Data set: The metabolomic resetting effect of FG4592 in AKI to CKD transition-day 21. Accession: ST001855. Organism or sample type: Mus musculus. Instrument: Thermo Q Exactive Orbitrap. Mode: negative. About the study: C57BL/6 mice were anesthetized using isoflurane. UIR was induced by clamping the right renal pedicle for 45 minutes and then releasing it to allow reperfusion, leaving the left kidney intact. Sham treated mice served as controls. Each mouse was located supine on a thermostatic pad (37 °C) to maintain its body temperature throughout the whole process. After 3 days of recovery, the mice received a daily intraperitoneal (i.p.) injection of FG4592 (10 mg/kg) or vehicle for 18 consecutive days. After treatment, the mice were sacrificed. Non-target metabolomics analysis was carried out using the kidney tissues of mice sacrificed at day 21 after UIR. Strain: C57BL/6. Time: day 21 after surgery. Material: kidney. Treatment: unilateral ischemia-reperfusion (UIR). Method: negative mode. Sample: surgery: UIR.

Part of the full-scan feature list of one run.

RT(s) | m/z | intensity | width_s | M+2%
760 | 407.248 | 1.2e5 | 84 | -
760 | 155.865 | 1.1e5 | 28 | -
760 | 458.894 | 8.4e4 | 19 | -
760 | 112.003 | 5.9e4 | 87 | -
760 | 454.900 | 5.6e4 | 17 | -
760 | 133.922 | 3.7e4 | 10 | -
760 | 174.055 | 2.9e4 | 12 | -
760 | 291.197 | 2.9e4 | 24 | -
762 | 297.048 | 3.6e5 | 4 | -
762 | 125.899 | 5.8e4 | 24 | -
762 | 101.932 | 3.9e4 | 24 | -
762 | 109.028 | 3.3e4 | 15 | -
763 | 494.342 | 4.0e4 | 16 | -
763 | 128.958 | 3.7e4 | 14 | -
764 | 136.998 | 6.7e5 | 27 | -
764 | 602.072 | 5.9e4 | 38 | -
764 | 161.935 | 4.2e4 | 18 | -
766 | 779.367 | 2.0e5 | 6 | -
766 | 505.259 | 1.0e5 | 11 | -
766 | 518.084 | 7.1e4 | 59 | -
766 | 286.081 | 3.9e4 | 22 | -
767 | 595.291 | 4.6e5 | 12 | -
767 | 130.050 | 2.5e5 | 113 | -
767 | 420.280 | 2.3e5 | 9 | -
767 | 333.208 | 1.3e5 | 32 | -
767 | 313.239 | 1.0e5 | 11 | -
767 | 309.208 | 4.3e4 | 63 | -
769 | 643.291 | 7.4e5 | 5 | -
769 | 442.218 | 6.1e5 | 6 | -
769 | 277.181 | 2.2e5 | 8 | -
769 | 143.034 | 1.1e5 | 394 | -
769 | 305.098 | 7.2e4 | 36 | -
769 | 223.082 | 6.4e4 | 66 | -
769 | 281.249 | 5.2e4 | 22 | -
771 | 142.926 | 4.1e4 | 28 | -
772 | 566.348 | 6.3e5 | 14 | -
772 | 434.296 | 6.0e5 | 5 | -
772 | 480.311 | 4.0e5 | 19 | -
772 | 530.303 | 1.7e5 | 14 | -
772 | 608.320 | 1.6e5 | 12 | -
772 | 275.169 | 1.0e5 | 11 | -
772 | 676.312 | 9.6e4 | 5 | -
772 | 532.300 | 5.3e4 | 14 | -
772 | 351.103 | 5.2e4 | 31 | -
772 | 138.030 | 5.2e4 | 33 | -
772 | 836.546 | 4.8e4 | 11 | -
772 | 271.171 | 4.1e4 | 19 | -
772 | 256.237 | 3.7e4 | 19 | -
774 | 447.168 | 9.9e4 | 8 | -
774 | 612.262 | 8.1e4 | 11 | -
774 | 196.984 | 6.4e4 | 87 | -
774 | 118.040 | 6.0e4 | 51 | -
775 | 285.077 | 2.3e5 | 424 | -
775 | 557.322 | 9.5e4 | 17 | -
775 | 157.086 | 9.4e4 | 146 | -
775 | 159.938 | 7.7e4 | 35 | -
775 | 424.078 | 5.6e4 | 58 | -
775 | 123.019 | 4.4e4 | 17 | -
775 | 181.067 | 4.1e4 | 25 | -
777 | 191.107 | 2.7e5 | 5 | -
777 | 329.092 | 7.3e4 | 16 | -
777 | 162.055 | 4.4e4 | 14 | -
778 | 570.285 | 3.7e5 | 5 | -
778 | 560.382 | 7.6e4 | 13 | -
778 | 167.034 | 6.3e4 | 92 | -
778 | 134.888 | 5.8e4 | 46 | -
778 | 406.235 | 5.2e4 | 11 | -
778 | 112.039 | 4.1e4 | 14 | -
778 | 123.027 | 4.1e4 | 11 | -
780 | 136.998 | 8.1e5 | 16 | -
780 | 691.325 | 5.4e5 | 6 | -
780 | 160.934 | 3.0e5 | 47 | -
780 | 487.091 | 6.1e4 | 11 | -
780 | 161.024 | 3.7e4 | 15 | -
781 | 621.306 | 6.0e5 | 5 | -
781 | 437.276 | 1.9e5 | 23 | -
781 | 556.363 | 7.7e4 | 12 | -
781 | 169.833 | 7.0e4 | 11 | -
781 | 212.999 | 6.4e4 | 55 | -
781 | 110.035 | 5.8e4 | 63 | -
781 | 118.931 | 5.7e4 | 12 | -
783 | 369.206 | 7.0e5 | 21 | 36
783 | 546.285 | 2.5e5 | 12 | -
783 | 396.225 | 1.6e5 | 20 | -
783 | 681.336 | 9.0e4 | 5 | -
783 | 135.049 | 7.6e4 | 28 | -
783 | 287.089 | 7.5e4 | 55 | -
783 | 418.246 | 6.5e4 | 17 | -
783 | 185.092 | 6.3e4 | 8 | -
783 | 323.169 | 5.8e4 | 14 | -
783 | 147.019 | 5.2e4 | 65 | -
783 | 256.077 | 4.7e4 | 20 | -
785 | 458.239 | 3.1e5 | 6 | -
785 | 92.673 | 2.1e5 | 6 | -
785 | 446.295 | 1.6e5 | 8 | -
785 | 180.066 | 1.4e5 | 25 | -
785 | 379.203 | 9.2e4 | 11 | -
785 | 139.050 | 5.5e4 | 23 | -
786 | 607.200 | 6.2e5 | 8 | -
786 | 667.467 | 5.1e5 | 18 | 22
786 | 255.197 | 1.0e5 | 14 | -
786 | 94.809 | 7.7e4 | 18 | -
786 | 138.001 | 5.5e4 | 65 | -
788 | 198.032 | 3.6e5 | 155 | -
788 | 303.197 | 8.5e4 | 14 | -
788 | 438.280 | 7.7e4 | 15 | -
788 | 216.013 | 5.9e4 | 57 | -
789 | 621.306 | 3.9e5 | 6 | -
789 | 401.292 | 8.3e4 | 14 | -
789 | 585.082 | 7.1e4 | 18 | -
791 | 207.139 | 7.7e5 | 11 | -
791 | 121.998 | 4.6e5 | 63 | -
791 | 515.125 | 1.1e5 | 41 | -
791 | 141.018 | 7.0e4 | 11 | -
791 | 281.249 | 6.5e4 | 12 | -
791 | 393.018 | 5.9e4 | 20 | -
791 | 165.066 | 5.7e4 | 14 | -
791 | 387.115 | 5.2e4 | 14 | -
792 | 132.899 | 5.9e5 | 63 | -
792 | 148.043 | 5.8e5 | 40 | -
792 | 286.185 | 1.3e5 | 12 | -
792 | 359.225 | 8.4e4 | 37 | -
792 | 478.303 | 8.2e4 | 8 | -
792 | 383.237 | 7.0e4 | 18 | -
794 | 460.295 | 1.8e5 | 28 | -
794 | 405.232 | 1.5e5 | 71 | -
794 | 162.048 | 6.8e4 | 12 | -
795 | 171.102 | 1.1e5 | 82 | -
795 | 527.319 | 7.5e4 | 32 | -
795 | 178.993 | 4.3e4 | 11 | -
797 | 135.970 | 7.0e5 | 11 | -
797 | 434.238 | 5.7e5 | 6 | -
797 | 300.255 | 1.4e5 | 6 | -
797 | 159.029 | 1.1e5 | 71 | -
797 | 141.029 | 1.1e5 | 23 | -
797 | 111.007 | 7.3e4 | 19 | -
797 | 143.927 | 5.3e4 | 9 | -
798 | 572.301 | 6.4e5 | 6 | -
798 | 114.933 | 2.7e5 | 14 | -
798 | 287.045 | 2.3e5 | 66 | -
798 | 134.888 | 1.3e5 | 11 | -
798 | 152.885 | 1.0e5 | 14 | -
798 | 433.237 | 8.8e4 | 11 | -
798 | 438.300 | 6.0e4 | 14 | -
798 | 94.979 | 5.5e4 | 12 | -
798 | 602.072 | 5.1e4 | 12 | -
798 | 142.926 | 4.8e4 | 8 | -
798 | 215.032 | 4.6e4 | 11 | -
800 | 462.300 | 7.0e5 | 16 | -
800 | 459.292 | 5.1e5 | 25 | -
800 | 395.061 | 4.9e5 | 9 | 39
800 | 533.290 | 4.3e5 | 9 | -
800 | 542.105 | 3.9e5 | 29 | -
800 | 422.081 | 3.1e5 | 81 | -
800 | 118.898 | 2.4e5 | 29 | -
800 | 243.197 | 2.2e5 | 9 | -
800 | 394.263 | 2.1e5 | 31 | -
800 | 161.913 | 2.0e5 | 105 | -
800 | 586.328 | 1.6e5 | 20 | -
800 | 195.905 | 9.4e4 | 22 | -
800 | 456.182 | 8.5e4 | 6 | -
800 | 423.243 | 8.4e4 | 14 | -
800 | 448.311 | 6.6e4 | 6 | -
800 | 252.956 | 6.4e4 | 21 | -
801 | 100.932 | 7.7e5 | 8 | -
801 | 277.181 | 6.4e5 | 9 | -
801 | 125.928 | 5.1e5 | 65 | -
801 | 142.923 | 4.8e5 | 78 | -
801 | 269.213 | 3.0e5 | 9 | -
801 | 138.889 | 2.9e5 | 23 | -
801 | 575.053 | 2.6e5 | 17 | 64
801 | 524.094 | 2.5e5 | 54 | -
801 | 139.928 | 2.4e5 | 54 | -
801 | 118.925 | 2.2e5 | 18 | -
801 | 126.904 | 1.8e5 | 12 | -
801 | 455.029 | 1.8e5 | 16 | -
801 | 485.093 | 1.7e5 | 29 | -
801 | 210.077 | 1.4e5 | 12 | -
801 | 739.396 | 1.3e5 | 9 | -
801 | 274.094 | 1.3e5 | 16 | -
801 | 457.025 | 1.3e5 | 6 | -
801 | 432.196 | 1.2e5 | 11 | -
801 | 412.193 | 9.8e4 | 11 | -
801 | 501.057 | 9.6e4 | 16 | -
801 | 191.056 | 9.5e4 | 8 | -
801 | 239.077 | 9.5e4 | 94 | -
801 | 120.895 | 9.1e4 | 17 | -
801 | 257.213 | 8.8e4 | 31 | -
801 | 323.022 | 8.4e4 | 9 | -
801 | 817.373 | 7.7e4 | 9 | -
801 | 154.946 | 7.4e4 | 83 | -
801 | 811.570 | 7.0e4 | 31 | -
801 | 136.885 | 6.2e4 | 14 | -
803 | 531.319 | 6.7e5 | 5 | -
803 | 455.192 | 5.5e5 | 11 | -
803 | 667.535 | 4.7e5 | 11 | -
803 | 132.922 | 4.3e5 | 17 | -
803 | 313.239 | 3.5e5 | 6 | -
803 | 126.018 | 3.5e5 | 54 | -
803 | 369.241 | 3.4e5 | 11 | -
803 | 202.965 | 2.2e5 | 14 | -
803 | 464.316 | 2.1e5 | 40 | -
803 | 145.922 | 1.7e5 | 11 | -
803 | 561.308 | 1.5e5 | 21 | -
803 | 441.102 | 1.5e5 | 16 | -
803 | 454.196 | 1.4e5 | 11 | -
803 | 666.538 | 1.2e5 | 6 | -
803 | 337.185 | 1.1e5 | 17 | -
803 | 218.103 | 8.4e4 | 11 | -
803 | 445.222 | 6.7e4 | 14 | -
803 | 503.305 | 6.2e4 | 11 | -
803 | 199.097 | 3.3e4 | 23 | -
805 | 99.924 | 8.1e5 | 55 | -
805 | 427.201 | 7.9e5 | 11 | -
805 | 727.325 | 3.2e5 | 6 | -
805 | 287.166 | 2.7e5 | 8 | -
805 | 415.319 | 2.3e5 | 6 | -
805 | 113.925 | 2.2e5 | 14 | -
805 | 445.191 | 1.9e5 | 11 | -
805 | 178.843 | 1.9e5 | 14 | -
805 | 529.122 | 1.8e5 | 8 | -
805 | 811.535 | 1.7e5 | 48 | -
805 | 85.998 | 1.7e5 | 20 | -
805 | 863.602 | 9.1e4 | 37 | -
805 | 101.932 | 8.6e4 | 11 | -
805 | 159.102 | 6.4e4 | 35 | -
805 | 327.234 | 4.0e4 | 15 | -
806 | 161.044 | 7.5e5 | 427 | -
806 | 255.233 | 5.2e5 | 44 | -
806 | 803.566 | 4.6e5 | 54 | -
806 | 657.215 | 2.2e5 | 8 | -
806 | 180.841 | 2.0e5 | 14 | -
806 | 104.034 | 1.8e5 | 524 | -
806 | 82.953 | 1.8e5 | 12 | -
806 | 117.918 | 1.5e5 | 17 | -
806 | 100.924 | 1.2e5 | 38 | -
806 | 311.224 | 9.2e4 | 25 | -
806 | 114.018 | 8.5e4 | 9 | -
806 | 162.055 | 7.3e4 | 41 | -
806 | 742.544 | 7.1e4 | 26 | -
806 | 800.545 | 3.2e4 | 12 | -
808 | 465.128 | 4.2e5 | 55 | -
808 | 336.255 | 3.8e5 | 6 | -
808 | 118.926 | 2.3e5 | 37 | -
808 | 466.124 | 2.2e5 | 40 | -
808 | 664.421 | 1.9e5 | 22 | -
808 | 109.932 | 1.4e5 | 52 | -
808 | 153.029 | 1.4e5 | 139 | -
808 | 331.268 | 1.2e5 | 19 | -
808 | 221.082 | 1.1e5 | 9 | -
808 | 616.363 | 1.1e5 | 12 | -
808 | 154.050 | 8.4e4 | 28 | -
808 | 544.103 | 8.4e4 | 68 | -
808 | 164.034 | 7.3e4 | 40 | -
808 | 256.077 | 4.7e4 | 11 | -
809 | 360.255 | 6.9e5 | 8 | -
809 | 112.998 | 3.7e5 | 61 | -
809 | 347.012 | 3.3e5 | 46 | -
809 | 315.255 | 3.3e5 | 5 | -
809 | 609.215 | 3.1e5 | 5 | -
809 | 508.341 | 1.4e5 | 11 | -
809 | 327.218 | 1.2e5 | 17 | -
809 | 787.534 | 1.2e5 | 14 | -
809 | 232.925 | 1.2e5 | 36 | -
809 | 558.335 | 1.0e5 | 17 | -
809 | 147.044 | 9.9e4 | 26 | -
809 | 487.091 | 8.2e4 | 22 | -
809 | 153.055 | 5.7e4 | 20 | -
811 | 466.297 | 3.7e5 | 5 | -
811 | 526.116 | 1.2e5 | 14 | -
811 | 269.034 | 1.1e5 | 57 | -
811 | 353.213 | 7.8e4 | 16 | -
811 | 825.550 | 7.0e4 | 14 | -
811 | 563.071 | 7.0e4 | 31 | -
811 | 212.999 | 6.0e4 | 17 | -
811 | 587.330 | 5.3e4 | 12 | -
812 | 134.899 | 1.2e5 | 12 | -
812 | 502.304 | 8.8e4 | 9 | -
812 | 178.087 | 6.9e4 | 52 | -
812 | 173.118 | 6.0e4 | 23 | -
812 | 123.019 | 5.5e4 | 12 | -
812 | 255.197 | 4.8e4 | 23 | -
812 | 131.070 | 4.6e4 | 11 | -
814 | 355.265 | 4.3e5 | 12 | -
814 | 409.237 | 3.6e5 | 8 | -
814 | 293.213 | 2.9e5 | 14 | -
814 | 449.175 | 2.8e5 | 9 | -
814 | 279.233 | 2.2e5 | 55 | -
814 | 509.101 | 1.4e5 | 49 | -
814 | 465.057 | 9.7e4 | 20 | -
814 | 140.009 | 6.1e4 | 18 | -
814 | 117.054 | 5.9e4 | 26 | -
814 | 640.294 | 5.8e4 | 12 | -
815 | 586.316 | 5.5e5 | 4 | -
815 | 524.337 | 2.3e5 | 11 | -
815 | 171.138 | 8.5e4 | 12 | -
815 | 185.081 | 7.2e4 | 28 | -
815 | 328.114 | 6.2e4 | 34 | -
817 | 498.264 | 5.0e5 | 12 | -
817 | 309.208 | 1.3e5 | 15 | -
817 | 153.868 | 8.2e4 | 15 | -
817 | 519.177 | 7.5e4 | 23 | -
817 | 226.065 | 6.4e4 | 9 | -
817 | 223.082 | 6.1e4 | 32 | -
817 | 83.024 | 4.0e4 | 26 | -
818 | 148.043 | 5.9e5 | 26 | -
818 | 194.082 | 5.0e5 | 5 | -
818 | 165.074 | 2.0e5 | 137 | -
818 | 135.019 | 1.3e5 | 57 | -
818 | 393.018 | 6.5e4 | 31 | -
818 | 541.074 | 4.5e4 | 14 | -
818 | 167.045 | 3.8e4 | 15 | -
820 | 89.023 | 7.3e5 | 40 | -
820 | 305.213 | 3.1e5 | 5 | -
820 | 492.317 | 1.8e5 | 6 | -
820 | 653.163 | 1.3e5 | 37 | -
820 | 95.024 | 1.0e5 | 140 | -
820 | 522.264 | 1.0e5 | 7 | -
820 | 515.125 | 9.1e4 | 21 | -
820 | 94.979 | 7.3e4 | 7 | -
820 | 152.001 | 6.6e4 | 14 | -
820 | 127.050 | 6.5e4 | 23 | -
820 | 149.023 | 5.5e4 | 22 | -
820 | 408.298 | 4.4e4 | 11 | -
821 | 524.301 | 8.2e5 | 6 | -
821 | 121.998 | 6.7e5 | 31 | -
821 | 512.300 | 5.5e5 | 6 | -
821 | 371.066 | 3.1e5 | 5 | -
821 | 359.296 | 3.1e5 | 26 | -
821 | 291.200 | 2.4e5 | 6 | -
821 | 535.306 | 1.8e5 | 9 | -
821 | 193.050 | 1.3e5 | 43 | -
821 | 211.061 | 9.0e4 | 15 | -
821 | 150.000 | 8.6e4 | 17 | -
821 | 817.581 | 7.1e4 | 38 | -
821 | 118.040 | 7.0e4 | 27 | -
821 | 189.041 | 5.4e4 | 14 | -
821 | 710.464 | 5.0e4 | 13 | -
821 | 192.102 | 4.8e4 | 17 | -
821 | 526.093 | 4.5e4 | 14 | -
823 | 351.185 | 2.4e5 | 11 | -
823 | 686.332 | 2.3e5 | 8 | -
823 | 853.579 | 1.1e5 | 48 | -
823 | 446.970 | 9.9e4 | 31 | -
823 | 554.384 | 9.2e4 | 27 | -
823 | 317.249 | 6.8e4 | 8 | -
823 | 136.014 | 6.7e4 | 11 | -
823 | 155.865 | 6.5e4 | 20 | -
824 | 753.229 | 5.0e5 | 5 | -
824 | 295.228 | 2.9e5 | 6 | -
824 | 357.123 | 2.7e5 | 8 | -
824 | 481.333 | 2.3e5 | 12 | -
824 | 482.337 | 1.2e5 | 9 | -
824 | 435.253 | 1.0e5 | 6 | -
824 | 190.014 | 7.8e4 | 64 | -
824 | 299.260 | 7.0e4 | 35 | -
824 | 349.242 | 6.2e4 | 20 | -
826 | 315.197 | 3.5e5 | 6 | -
826 | 311.118 | 1.6e5 | 6 | -
826 | 486.149 | 1.1e5 | 15 | -
826 | 432.195 | 6.9e4 | 18 | -
826 | 115.943 | 6.4e4 | 24 | -
826 | 159.938 | 6.1e4 | 23 | -
826 | 112.003 | 5.8e4 | 12 | -
826 | 225.113 | 5.4e4 | 20 | -
828 | 323.223 | 8.1e5 | 13 | -
828 | 402.132 | 5.9e5 | 57 | -
828 | 538.317 | 3.6e5 | 9 | -
828 | 143.921 | 1.5e5 | 54 | -
828 | 375.186 | 8.9e4 | 17 | -
828 | 654.164 | 8.4e4 | 11 | -
828 | 257.070 | 6.6e4 | 17 | -
828 | 284.268 | 6.2e4 | 27 | -
828 | 134.035 | 6.1e4 | 19 | -
829 | 450.264 | 7.3e5 | 5 | -
829 | 279.197 | 7.2e5 | 6 | -
829 | 507.104 | 6.5e5 | 49 | -
829 | 461.099 | 5.1e5 | 42 | 18
829 | 525.115 | 2.2e5 | 45 | -
829 | 539.076 | 1.8e5 | 49 | -
829 | 133.998 | 1.5e5 | 35 | -
829 | 267.234 | 1.1e5 | 17 | -
829 | 516.087 | 9.7e4 | 6 | -
829 | 866.466 | 8.6e4 | 32 | -
829 | 455.354 | 7.9e4 | 22 | -
829 | 147.019 | 7.0e4 | 17 | -
829 | 640.202 | 6.0e4 | 14 | -
831 | 403.128 | 3.3e5 | 51 | -
831 | 112.022 | 1.5e5 | 133 | -
831 | 562.316 | 1.5e5 | 17 | -
831 | 233.155 | 1.3e5 | 14 | -
831 | 98.023 | 9.7e4 | 139 | -
831 | 896.603 | 6.8e4 | 27 | -
831 | 351.255 | 6.2e4 | 8 | -
831 | 186.113 | 6.2e4 | 14 | -
832 | 142.923 | 4.9e5 | 16 | -
832 | 845.577 | 2.8e5 | 15 | -
832 | 312.255 | 2.6e5 | 8 | -
832 | 624.226 | 2.4e5 | 8 | -
832 | 140.985 | 2.3e5 | 99 | -
